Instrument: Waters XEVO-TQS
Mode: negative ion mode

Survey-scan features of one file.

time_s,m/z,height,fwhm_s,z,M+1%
42,283.862,2.6e7,17,-,-
42,284.054,2.4e7,22,-,-
42,256.655,2.4e7,8,-,-
42,120.802,2.2e7,8,-,-
42,256.718,1.9e7,16,-,-
42,256.911,1.8e7,8,-,-
42,121.186,1.8e7,8,-,-
42,256.975,1.8e7,11,-,-
42,227.398,1.4e7,27,-,-
45,216.578,3.5e7,33,-,-
45,217.283,1.8e7,22,-,-
45,215.170,1.7e7,75,-,-
47,214.914,3.8e7,72,-,-
47,204.030,3.5e7,70,-,-
47,214.594,3.4e7,62,-,-
47,212.801,2.9e7,78,-,-
47,214.530,2.9e7,78,-,-
47,212.865,2.8e7,78,-,-
47,212.609,2.7e7,78,-,-
47,212.673,2.6e7,78,-,-
47,214.402,2.4e7,41,-,-
47,203.326,2.1e7,56,-,-
47,212.353,1.6e7,78,-,-
50,203.774,4.5e7,62,-,-
50,203.966,4.3e7,59,-,-
50,203.646,4.1e7,51,-,-
50,203.710,4.1e7,70,-,-
50,203.582,3.8e7,67,-,-
50,204.095,3.6e7,62,-,-
50,203.518,3.3e7,59,-,-
50,312.478,1.7e7,33,-,-
54,203.838,4.8e7,67,-,-
54,203.902,4.6e7,38,-,-
54,205.695,3.5e7,62,-,-
54,206.015,3.5e7,67,-,-
54,203.454,3.2e7,67,-,-
54,206.079,2.8e7,72,-,-
54,205.439,2.7e7,43,-,-
54,203.390,2.7e7,72,-,-
54,204.159,2.6e7,64,-,-
